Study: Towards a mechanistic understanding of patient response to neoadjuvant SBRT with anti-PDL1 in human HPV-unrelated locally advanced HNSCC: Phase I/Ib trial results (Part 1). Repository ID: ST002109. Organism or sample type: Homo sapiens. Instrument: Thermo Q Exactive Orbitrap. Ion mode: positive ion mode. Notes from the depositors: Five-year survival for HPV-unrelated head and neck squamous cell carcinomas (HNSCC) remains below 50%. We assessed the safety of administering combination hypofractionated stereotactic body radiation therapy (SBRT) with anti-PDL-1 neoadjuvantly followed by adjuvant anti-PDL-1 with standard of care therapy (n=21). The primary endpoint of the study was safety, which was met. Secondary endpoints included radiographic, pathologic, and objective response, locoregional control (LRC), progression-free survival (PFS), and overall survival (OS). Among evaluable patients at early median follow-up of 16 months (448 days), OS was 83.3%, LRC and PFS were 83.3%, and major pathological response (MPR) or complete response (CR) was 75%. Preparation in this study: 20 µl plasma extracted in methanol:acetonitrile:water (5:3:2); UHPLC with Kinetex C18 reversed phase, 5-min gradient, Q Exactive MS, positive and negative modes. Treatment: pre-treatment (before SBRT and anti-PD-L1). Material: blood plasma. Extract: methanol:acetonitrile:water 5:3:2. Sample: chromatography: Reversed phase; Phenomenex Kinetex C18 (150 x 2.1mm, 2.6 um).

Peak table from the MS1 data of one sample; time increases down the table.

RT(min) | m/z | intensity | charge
4.36 | 181.072 | 3.5e4 | -
4.36 | 144.138 | 3.4e4 | -
4.36 | 150.077 | 2.6e4 | -
4.36 | 198.992 | 3.9e4 | -
4.36 | 150.027 | 3.3e4 | -
4.36 | 166.528 | 3.1e4 | -
4.36 | 129.074 | 2.9e4 | -
4.37 | 224.067 | 3.9e4 | -
4.37 | 194.117 | 3.0e4 | -
4.37 | 228.232 | 3.0e4 | -
4.37 | 90.508 | 2.5e4 | -
4.38 | 256.263 | 2.9e4 | -
4.38 | 107.071 | 2.9e4 | -
4.38 | 69.034 | 2.8e4 | -
4.38 | 221.117 | 2.4e4 | -
4.39 | 521.136 | 3.4e4 | -
4.39 | 146.060 | 2.4e4 | -
4.39 | 135.117 | 3.2e4 | -
4.39 | 267.268 | 3.2e4 | -
4.40 | 132.068 | 4.0e4 | -
4.40 | 730.242 | 3.4e4 | -
4.40 | 130.123 | 3.1e4 | -
4.40 | 373.017 | 2.9e4 | -
4.40 | 127.075 | 5.6e4 | -
4.41 | 607.169 | 3.9e4 | -
4.41 | 109.029 | 3.9e4 | -
4.41 | 249.108 | 3.1e4 | -
4.41 | 539.145 | 2.8e4 | -
4.42 | 295.931 | 7.5e4 | -
4.42 | 290.304 | 7.4e4 | -
4.42 | 350.014 | 6.5e4 | -
4.42 | 98.014 | 6.1e4 | -
4.42 | 182.092 | 3.3e4 | -
4.42 | 168.123 | 3.1e4 | -
4.42 | 129.074 | 2.9e4 | -
4.42 | 179.106 | 2.8e4 | -
4.42 | 685.201 | 2.6e4 | -
4.43 | 292.963 | 7.3e4 | -
4.43 | 307.113 | 7.1e4 | -
4.43 | 235.133 | 3.5e4 | -
4.43 | 115.087 | 3.4e4 | -
4.43 | 100.033 | 4.2e4 | -
4.43 | 203.066 | 2.5e4 | -
4.44 | 102.971 | 2.9e4 | -
4.44 | 297.243 | 2.6e4 | -
4.44 | 97.065 | 2.5e4 | -
4.45 | 332.206 | 5.1e4 | -
4.45 | 83.050 | 3.7e4 | -
4.45 | 429.088 | 3.1e4 | -
4.45 | 163.075 | 2.4e4 | -
4.45 | 303.023 | 2.4e4 | -
4.45 | 708.037 | 3.3e4 | -
4.45 | 83.537 | 3.0e4 | -
4.45 | 281.247 | 2.5e4 | -
4.45 | 70.041 | 2.4e4 | -
4.45 | 82.015 | 2.3e4 | -
4.46 | 257.074 | 1.3e5 | -
4.46 | 332.056 | 5.2e4 | -
4.46 | 71.061 | 2.4e4 | -
4.46 | 586.191 | 2.8e4 | -
4.46 | 147.076 | 2.8e4 | -
4.46 | 199.133 | 2.6e4 | -
4.47 | 352.015 | 4.1e4 | -
4.47 | 150.077 | 2.8e4 | -
4.47 | 152.036 | 2.4e4 | -
4.47 | 128.082 | 4.3e4 | -
4.47 | 141.983 | 2.9e4 | -
4.47 | 201.075 | 2.6e4 | -
4.48 | 168.016 | 3.5e4 | -
4.48 | 73.029 | 2.3e4 | -
4.49 | 186.112 | 3.6e4 | -
4.49 | 175.533 | 3.4e4 | -
4.49 | 167.081 | 3.4e4 | -
4.49 | 111.064 | 2.7e4 | -
4.49 | 81.034 | 2.6e4 | -
4.49 | 89.072 | 2.5e4 | -
4.50 | 183.101 | 3.0e4 | -
4.50 | 353.026 | 5.1e4 | -
4.50 | 174.112 | 4.0e4 | -
4.50 | 521.117 | 3.3e4 | -
4.50 | 112.067 | 3.1e4 | -
4.50 | 171.065 | 2.9e4 | -
4.50 | 368.997 | 2.9e4 | -
4.51 | 137.071 | 3.1e4 | -
4.51 | 217.105 | 2.9e4 | -
4.52 | 85.048 | 3.5e4 | -
4.52 | 107.086 | 3.4e4 | -
4.52 | 374.098 | 3.3e4 | -
4.52 | 113.096 | 2.7e4 | -
4.52 | 237.221 | 2.5e4 | -
4.52 | 357.066 | 2.8e4 | -
4.52 | 124.059 | 2.8e4 | -
4.53 | 150.027 | 3.0e4 | -
4.54 | 100.033 | 2.8e4 | -
4.54 | 167.081 | 4.0e4 | -
4.54 | 70.041 | 3.7e4 | -
4.56 | 290.304 | 5.5e4 | -
4.56 | 217.105 | 2.8e4 | -
4.56 | 338.017 | 2.8e4 | -
4.56 | 357.008 | 5.6e4 | -
4.56 | 359.006 | 3.7e4 | -
4.56 | 185.081 | 3.4e4 | -
4.56 | 174.953 | 3.1e4 | -
4.56 | 186.112 | 2.7e4 | -
4.56 | 211.169 | 2.6e4 | -
4.57 | 640.105 | 3.2e4 | -
4.57 | 188.092 | 2.4e4 | -
4.57 | 147.065 | 2.2e4 | -
4.57 | 393.001 | 4.1e4 | -
4.57 | 182.092 | 3.8e4 | -
4.57 | 130.077 | 3.8e4 | -
4.57 | 166.050 | 3.3e4 | -
4.57 | 116.002 | 3.1e4 | -
4.57 | 207.033 | 3.0e4 | -
4.57 | 168.016 | 2.8e4 | -
4.57 | 132.004 | 2.8e4 | -
4.57 | 150.091 | 2.6e4 | -
4.57 | 73.029 | 2.4e4 | -
4.57 | 224.128 | 2.4e4 | -
4.57 | 204.123 | 2.3e4 | -
4.57 | 281.247 | 2.2e4 | -
4.58 | 182.962 | 4.4e4 | -
4.58 | 168.102 | 3.9e4 | -
4.58 | 200.092 | 3.6e4 | -
4.58 | 130.123 | 3.6e4 | -
4.58 | 129.074 | 3.5e4 | -
4.58 | 94.547 | 3.5e4 | -
4.58 | 99.092 | 3.1e4 | -
4.58 | 188.128 | 2.9e4 | -
4.58 | 135.003 | 2.9e4 | -
4.58 | 129.091 | 2.8e4 | -
4.58 | 216.018 | 2.5e4 | -
4.58 | 201.972 | 2.4e4 | -
4.59 | 355.011 | 9.5e4 | -
4.59 | 133.069 | 3.6e4 | -
4.59 | 186.956 | 2.9e4 | -
4.59 | 111.969 | 2.2e4 | -
4.59 | 140.070 | 9.6e4 | -
4.59 | 127.075 | 6.6e4 | -
4.59 | 373.016 | 3.5e4 | -
4.59 | 159.065 | 2.9e4 | -
4.59 | 133.050 | 2.5e4 | -
4.60 | 70.041 | 2.6e4 | -
4.60 | 213.148 | 2.4e4 | -
4.61 | 147.076 | 2.4e4 | -
4.62 | 658.224 | 4.2e4 | -
4.62 | 293.235 | 4.0e4 | -
4.62 | 94.066 | 3.7e4 | -
4.62 | 196.126 | 3.0e4 | -
4.62 | 141.983 | 2.8e4 | -
4.62 | 150.077 | 2.7e4 | -
4.62 | 267.268 | 2.4e4 | -
4.62 | 290.308 | 9.4e4 | -
4.62 | 295.927 | 9.2e4 | -
4.63 | 116.002 | 3.0e4 | -
4.63 | 150.027 | 2.8e4 | -
4.63 | 152.995 | 2.6e4 | -
4.63 | 141.102 | 3.8e4 | -
4.63 | 89.072 | 2.4e4 | -
4.65 | 237.221 | 2.8e4 | -
4.65 | 202.107 | 2.3e4 | -
4.65 | 73.029 | 3.1e4 | -
4.65 | 87.081 | 2.1e4 | -
4.66 | 293.232 | 2.6e4 | -
4.67 | 140.070 | 5.6e4 | -
4.67 | 181.072 | 3.2e4 | -
4.67 | 69.071 | 2.5e4 | -
4.67 | 163.075 | 2.4e4 | -
4.67 | 149.132 | 2.6e4 | -
4.67 | 201.076 | 2.6e4 | -
4.68 | 179.106 | 2.6e4 | -
4.68 | 193.122 | 2.3e4 | -
4.69 | 119.086 | 2.5e4 | -
4.69 | 146.060 | 2.3e4 | -
4.69 | 188.092 | 2.3e4 | -
4.69 | 124.059 | 2.2e4 | -
4.70 | 183.065 | 3.0e4 | -
4.71 | 128.062 | 2.6e4 | -
4.71 | 225.185 | 2.5e4 | -
4.71 | 97.515 | 2.4e4 | -
4.71 | 372.022 | 8.6e4 | -
4.71 | 355.025 | 6.3e4 | -
4.71 | 350.015 | 4.1e4 | -
4.71 | 658.224 | 4.0e4 | -
4.71 | 538.165 | 3.3e4 | -
4.71 | 368.998 | 3.3e4 | -
4.71 | 146.030 | 2.8e4 | -
4.71 | 169.034 | 2.8e4 | -
4.71 | 352.016 | 2.8e4 | -
4.71 | 144.138 | 2.8e4 | -
4.71 | 221.117 | 2.7e4 | -
4.71 | 152.036 | 2.7e4 | -
4.71 | 213.148 | 2.7e4 | -
4.71 | 227.022 | 2.6e4 | -
4.71 | 132.004 | 2.3e4 | -
4.72 | 343.017 | 2.9e4 | -
4.72 | 200.128 | 2.6e4 | -
4.72 | 81.034 | 2.4e4 | -
4.72 | 106.050 | 2.2e4 | -
4.72 | 290.306 | 3.4e4 | -
